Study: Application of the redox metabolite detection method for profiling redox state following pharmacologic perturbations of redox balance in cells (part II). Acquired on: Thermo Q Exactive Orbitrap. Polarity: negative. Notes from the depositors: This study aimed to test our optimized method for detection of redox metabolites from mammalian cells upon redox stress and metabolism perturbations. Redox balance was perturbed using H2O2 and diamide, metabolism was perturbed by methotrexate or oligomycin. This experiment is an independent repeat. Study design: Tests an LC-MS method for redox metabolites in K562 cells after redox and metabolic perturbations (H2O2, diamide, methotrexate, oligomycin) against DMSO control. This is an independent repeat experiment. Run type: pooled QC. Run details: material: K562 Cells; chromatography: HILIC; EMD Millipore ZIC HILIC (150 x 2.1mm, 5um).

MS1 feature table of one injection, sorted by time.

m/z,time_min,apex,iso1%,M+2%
254.698,7.81,3.6e5,-,-
93.035,7.81,1.5e5,-,-
191.039,7.81,1.0e5,-,-
159.066,7.81,9.5e4,-,-
172.025,7.81,7.3e4,-,-
227.079,7.81,6.7e4,-,-
360.131,7.83,6.9e4,-,-
226.997,7.85,9.4e5,9,30
403.556,7.85,8.9e5,32,-
99.009,7.85,8.1e5,6,-
808.124,7.85,5.8e5,32,14
143.035,7.85,4.1e5,-,-
379.070,7.85,3.6e5,-,-
128.997,7.85,3.3e5,-,-
162.041,7.85,1.9e5,-,-
76.970,7.85,1.8e5,-,-
364.053,7.85,1.6e5,-,-
158.987,7.85,1.5e5,-,-
371.084,7.85,1.3e5,-,-
115.040,7.85,1.2e5,-,-
378.074,7.85,9.6e4,-,-
378.086,7.85,8.1e4,-,-
207.034,7.85,7.9e4,-,-
114.020,7.85,6.8e4,-,-
386.035,7.85,6.6e4,-,-
259.046,7.85,6.4e4,-,-
383.115,7.87,2.0e5,24,-
257.031,7.87,1.1e5,-,-
283.030,7.87,1.0e5,-,-
173.093,7.88,8.5e5,7,-
366.110,7.88,7.6e5,-,-
215.033,7.88,4.9e5,-,-
161.046,7.88,4.8e5,-,-
119.035,7.88,3.6e5,-,-
131.035,7.88,2.1e5,-,-
132.030,7.88,2.0e5,-,-
217.030,7.88,1.9e5,-,-
95.014,7.88,1.6e5,-,-
242.052,7.88,1.3e5,-,-
151.997,7.88,1.3e5,-,-
253.093,7.88,1.2e5,-,-
255.032,7.88,1.0e5,37,-
830.102,7.88,9.3e4,-,-
308.099,7.88,8.3e4,25,-
417.188,7.88,7.7e4,38,-
137.987,7.88,7.3e4,-,-
394.081,7.88,6.9e4,-,-
393.536,7.88,6.5e4,-,-
130.015,7.92,1.0e6,5,-
111.009,7.92,9.8e5,-,-
112.988,7.92,4.3e5,-,-
353.073,7.92,3.8e5,12,-
153.017,7.92,3.6e5,-,-
370.100,7.92,2.3e5,18,-
382.064,7.92,2.1e5,-,-
196.075,7.92,1.1e5,-,-
125.024,7.92,1.0e5,-,-
403.061,7.92,9.3e4,-,-
353.157,7.92,8.9e4,-,-
87.020,7.92,8.8e4,-,-
263.041,7.92,8.4e4,-,-
277.033,7.92,6.2e4,-,-
303.036,7.92,6.2e4,-,-
284.039,7.92,6.2e4,-,-
315.094,7.95,7.5e5,12,1
458.903,7.95,1.9e5,-,-
200.068,7.95,1.4e5,-,-
72.993,7.95,1.1e5,-,-
397.080,7.95,8.1e4,-,-
291.092,7.95,7.7e4,-,-
404.045,7.95,5.9e4,-,-
137.034,7.99,3.8e5,-,-
102.056,7.99,3.7e5,-,-
345.068,7.99,3.2e5,12,6
135.025,7.99,2.1e5,-,-
122.033,7.99,2.0e5,-,-
344.103,7.99,1.1e5,18,-
460.901,7.99,1.1e5,19,-
135.037,7.99,9.2e4,-,-
324.058,7.99,8.9e4,-,-
322.083,8.01,4.4e5,-,-
309.047,8.01,3.0e5,13,-
365.993,8.03,7.9e5,19,-
111.020,8.03,7.3e5,-,-
290.088,8.03,6.2e5,-,-
164.039,8.03,5.6e5,-,-
135.035,8.03,2.1e5,-,-
343.089,8.03,1.2e5,-,-
243.062,8.03,9.9e4,-,-
357.048,8.03,9.8e4,-,-
293.051,8.03,9.0e4,-,-
349.014,8.03,7.8e4,-,-
135.023,8.03,7.6e4,-,-
297.883,8.03,7.3e4,-,-
283.022,8.03,6.8e4,-,-
326.073,8.03,6.7e4,-,-
380.073,8.03,5.9e4,-,-
374.013,8.06,3.1e5,-,-
133.014,8.06,1.7e5,-,-
303.059,8.06,1.7e5,4,-
173.082,8.06,1.4e5,-,-
151.040,8.06,1.1e5,-,-
395.995,8.06,6.9e4,-,-
167.005,8.06,6.6e4,-,-
341.038,8.06,6.0e4,-,-
112.012,8.06,5.9e4,-,-
245.114,8.10,1.9e5,-,-
377.035,8.10,1.1e5,17,-
380.047,8.10,9.3e4,-,-
315.034,8.10,7.8e4,-,-
319.030,8.10,7.7e4,-,-
325.041,8.10,6.4e4,-,-
359.025,8.12,8.2e4,-,-
352.053,8.12,5.9e4,-,-
351.075,8.14,3.7e5,7,-
165.029,8.14,3.2e5,-,-
257.042,8.14,1.7e5,-,-
201.052,8.14,1.4e5,-,-
350.078,8.14,8.1e4,-,-
154.015,8.14,8.1e4,-,-
185.007,8.14,7.4e4,-,-
223.029,8.14,6.2e4,-,-
373.063,8.16,3.7e5,-,-
357.033,8.16,1.9e5,5,-
455.081,8.16,1.2e5,25,-
377.060,8.17,3.0e5,12,-
349.039,8.17,2.6e5,14,-
353.036,8.17,2.6e5,14,-
337.042,8.17,2.1e5,-,-
163.018,8.17,1.9e5,-,-
168.018,8.17,1.2e5,-,-
295.885,8.17,1.0e5,-,-
421.075,8.17,9.3e4,-,-
333.069,8.17,8.9e4,-,-
339.058,8.17,7.4e4,-,-
378.966,8.17,6.7e4,-,-
133.087,8.17,6.7e4,-,-
449.069,8.17,6.3e4,-,-
91.022,8.21,6.6e5,-,-
211.002,8.21,5.6e5,-,-
308.052,8.21,2.1e5,-,-
363.038,8.21,1.9e5,-,-
337.059,8.21,1.4e5,-,-
524.987,8.21,1.3e5,-,-
357.068,8.21,1.1e5,-,-
195.051,8.21,9.7e4,-,-
157.012,8.21,9.1e4,-,-
413.072,8.21,8.8e4,-,-
508.998,8.21,8.3e4,-,-
374.059,8.21,8.2e4,-,-
375.017,8.21,8.0e4,-,-
354.109,8.21,6.6e4,-,-
334.058,8.21,6.3e4,-,-
329.073,8.21,6.2e4,-,-
359.066,8.21,5.9e4,-,-
352.094,8.23,3.6e5,-,-
334.047,8.23,1.7e5,-,-
355.106,8.23,1.1e5,-,-
585.025,8.23,7.3e4,-,-
145.014,8.24,9.1e5,-,-
529.000,8.24,3.5e5,9,44
503.006,8.24,3.2e5,16,-
481.023,8.24,3.0e5,13,-
203.054,8.24,2.6e5,-,-
163.062,8.24,2.1e5,-,-
321.046,8.24,2.0e5,-,-
405.008,8.24,1.8e5,18,-
74.994,8.24,8.4e4,-,-
127.077,8.24,7.6e4,-,-
333.019,8.24,7.1e4,-,-
387.061,8.24,7.0e4,-,-
435.055,8.24,6.8e4,-,-
563.043,8.26,3.9e5,29,-
324.099,8.28,6.5e5,-,-
313.024,8.28,5.5e5,2,-
75.009,8.28,5.3e5,-,-
317.007,8.28,5.2e5,-,-
306.052,8.28,5.2e5,-,-
341.019,8.28,5.0e5,-,-
197.976,8.28,4.7e5,-,-
309.064,8.28,3.3e5,-,-
369.014,8.28,2.5e5,-,-
80.965,8.28,2.5e5,-,-
317.016,8.28,2.3e5,-,-
226.001,8.28,2.3e5,-,-
187.965,8.28,2.1e5,-,-
341.055,8.28,1.9e5,-,-
463.013,8.28,1.8e5,-,-
117.997,8.28,1.7e5,-,-
418.996,8.28,1.4e5,-,-
199.000,8.28,1.3e5,-,-
323.008,8.28,1.3e5,-,-
246.047,8.28,1.2e5,-,-
996.954,8.28,1.2e5,-,-
511.014,8.28,1.2e5,-,-
372.949,8.28,1.1e5,-,-
228.951,8.28,1.1e5,-,-
95.980,8.28,1.1e5,-,-
380.089,8.28,1.1e5,-,-
624.229,8.28,1.1e5,-,-
391.001,8.28,1.0e5,-,-
475.012,8.28,9.6e4,-,-
369.050,8.28,8.8e4,-,-
397.009,8.28,8.7e4,-,-
295.013,8.28,8.1e4,-,-
350.053,8.28,8.0e4,-,-
308.067,8.28,7.8e4,-,-
446.991,8.28,7.8e4,-,-
351.003,8.28,7.6e4,-,-
317.109,8.28,7.1e4,-,-
664.120,8.28,6.8e4,-,-
263.058,8.28,6.7e4,-,-
381.049,8.28,6.7e4,-,-
492.011,8.28,6.6e4,-,-
672.942,8.30,1.4e5,47,22
138.968,8.32,8.0e5,-,-
74.007,8.32,6.7e5,-,-
154.963,8.32,6.5e5,-,-
197.996,8.32,5.2e5,-,-
126.968,8.32,2.3e5,-,-
107.999,8.32,2.2e5,-,-
70.556,8.32,2.0e5,-,-
356.971,8.32,1.9e5,-,-
339.977,8.32,1.5e5,-,-
680.954,8.32,1.5e5,18,-
110.991,8.32,1.5e5,-,-
140.984,8.32,1.3e5,-,-
399.096,8.32,1.2e5,-,-
254.933,8.32,1.0e5,-,-
156.959,8.32,8.4e4,-,-
72.999,8.32,8.3e4,-,-
72.998,8.32,7.9e4,-,-
226.018,8.32,6.8e4,-,-
330.040,8.32,6.3e4,-,-
382.089,8.32,6.1e4,-,-
466.032,8.32,6.0e4,-,-
614.984,8.32,5.8e4,-,-
335.043,8.35,9.2e5,16,-
123.999,8.35,7.7e5,-,-
108.004,8.35,5.9e5,-,-
198.986,8.35,4.8e5,-,-
80.917,8.35,4.3e5,-,-
639.000,8.35,3.1e5,15,33
70.557,8.35,2.8e5,-,-
260.998,8.35,2.0e5,-,-
528.079,8.35,1.9e5,-,-
79.249,8.35,1.7e5,-,-
108.992,8.35,1.1e5,-,-
345.105,8.35,8.7e4,-,-
362.042,8.35,8.3e4,-,-
223.028,8.35,7.7e4,-,-
333.018,8.35,6.5e4,-,-
678.958,8.37,6.8e5,31,-
593.942,8.37,1.0e5,-,-
115.004,8.39,3.8e5,-,-
151.994,8.39,2.6e5,-,-
547.976,8.39,2.5e5,20,38
491.008,8.39,2.4e5,-,-
353.054,8.39,1.9e5,-,-
262.996,8.39,1.9e5,-,-
125.007,8.39,1.8e5,-,-
340.969,8.39,1.6e5,-,-
134.895,8.39,1.6e5,-,-
296.982,8.39,1.4e5,-,-
245.126,8.39,1.3e5,-,-
414.969,8.39,1.3e5,-,-
527.028,8.39,1.2e5,-,-
465.029,8.39,1.2e5,-,-
379.016,8.39,1.2e5,-,-
277.944,8.39,9.3e4,-,-
265.992,8.39,9.2e4,-,-
271.960,8.39,8.7e4,-,-
337.058,8.39,8.5e4,-,-
348.981,8.39,8.4e4,-,-
310.998,8.39,7.7e4,-,-
497.017,8.39,7.7e4,-,-
317.055,8.39,6.1e4,-,-
509.018,8.41,8.1e5,20,-
419.988,8.41,1.1e5,-,-
319.999,8.41,9.8e4,-,-
422.004,8.41,9.1e4,-,-
381.085,8.42,4.4e5,-,-
381.032,8.42,4.4e5,-,-
78.919,8.42,4.0e5,-,-
309.047,8.42,3.5e5,-,-
195.811,8.42,3.2e5,-,-
398.916,8.42,2.7e5,-,-
401.058,8.42,2.5e5,-,-
281.052,8.42,2.3e5,-,-
396.918,8.42,2.0e5,-,-
447.018,8.42,1.9e5,-,-
224.941,8.42,1.7e5,-,-
384.051,8.42,1.4e5,-,-
134.865,8.42,1.4e5,-,-
380.986,8.42,1.1e5,-,-
316.068,8.42,9.6e4,-,-
365.054,8.42,9.5e4,-,-
382.063,8.42,8.0e4,-,-
269.962,8.42,7.7e4,-,-
660.981,8.42,7.5e4,-,-
316.928,8.42,6.9e4,-,-
390.915,8.42,6.7e4,-,-
550.061,8.42,6.6e4,-,-
294.983,8.42,6.5e4,-,-
524.029,8.42,6.4e4,-,-
397.965,8.42,6.2e4,-,-
230.003,8.42,5.8e4,-,-
319.031,8.44,1.8e5,-,-
391.033,8.44,9.8e4,-,-
337.042,8.46,4.6e5,-,-
374.938,8.46,2.8e5,24,30
145.007,8.46,2.3e5,-,-
226.939,8.46,1.5e5,-,-
462.005,8.46,1.3e5,-,-
694.926,8.46,1.0e5,-,-
398.929,8.46,1.0e5,-,-
288.957,8.46,1.0e5,-,-
354.947,8.46,9.9e4,-,-
366.971,8.46,9.4e4,-,-
426.938,8.46,8.0e4,-,-
357.068,8.46,7.8e4,-,-
263.041,8.46,7.6e4,-,-
398.059,8.46,7.0e4,-,-
247.994,8.46,6.8e4,-,-
246.047,8.46,6.8e4,-,-
382.966,8.46,6.4e4,-,-
380.048,8.46,6.0e4,-,-
291.036,8.48,2.3e5,-,-
396.932,8.48,2.0e5,-,-
174.013,8.49,8.8e5,-,-
157.037,8.49,7.9e5,-,-
227.008,8.49,6.8e5,-,-
258.982,8.49,5.8e5,-,-
260.980,8.49,5.4e5,-,-
182.988,8.49,5.1e5,-,-
227.006,8.49,5.0e5,-,-
546.958,8.49,4.8e5,-,-
213.982,8.49,3.8e5,-,-
351.074,8.49,2.5e5,-,-
112.012,8.49,2.1e5,-,-
196.986,8.49,2.0e5,-,-
328.169,8.49,1.7e5,-,-
132.868,8.49,1.7e5,-,-
248.054,8.49,1.6e5,-,-
320.092,8.49,1.4e5,-,-
482.116,8.49,1.3e5,-,-
431.105,8.49,1.2e5,-,-
369.122,8.49,1.2e5,-,-
322.083,8.49,1.1e5,-,-
290.954,8.49,1.1e5,-,-
370.014,8.49,1.0e5,-,-
227.087,8.49,9.3e4,-,-
454.890,8.49,9.3e4,-,-
285.956,8.49,8.2e4,-,-
562.954,8.49,7.7e4,-,-
347.026,8.49,7.4e4,-,-
608.087,8.49,6.9e4,-,-
227.015,8.51,3.3e5,-,-
326.065,8.53,1.0e6,17,28
128.892,8.53,9.0e5,-,-
144.007,8.53,7.3e5,-,-
214.997,8.53,6.2e5,-,-
146.867,8.53,5.1e5,-,-
229.977,8.53,4.5e5,-,-
226.987,8.53,4.5e5,-,-
100.012,8.53,3.7e5,-,-
247.004,8.53,3.6e5,-,-
124.988,8.53,3.2e5,-,-
247.040,8.53,3.1e5,-,-
162.839,8.53,2.7e5,-,-
168.836,8.53,2.7e5,-,-
160.842,8.53,2.5e5,-,-
226.982,8.53,2.2e5,-,-
216.994,8.53,1.9e5,-,-
172.025,8.53,1.5e5,-,-
261.062,8.53,1.4e5,-,-
222.992,8.53,1.4e5,-,-
362.993,8.53,1.3e5,-,-
300.040,8.53,1.2e5,-,-
319.006,8.53,1.2e5,-,-
561.971,8.53,1.1e5,-,-
547.088,8.53,9.7e4,-,-
289.971,8.53,8.3e4,-,-
567.000,8.53,8.1e4,-,-
268.801,8.53,7.3e4,-,-
229.083,8.53,6.9e4,-,-
410.040,8.53,6.3e4,-,-
321.049,8.55,2.9e5,4,-
228.009,8.57,1.1e6,10,-
130.889,8.57,9.8e5,-,-
161.009,8.57,9.4e5,-,-
94.925,8.57,9.2e5,-,-
130.015,8.57,8.7e5,-,-
88.004,8.57,8.6e5,-,-
174.041,8.57,5.7e5,-,-
215.047,8.57,4.6e5,-,-
170.833,8.57,4.1e5,-,-
134.046,8.57,3.1e5,-,-
70.946,8.57,2.9e5,-,-
228.982,8.57,2.3e5,-,-
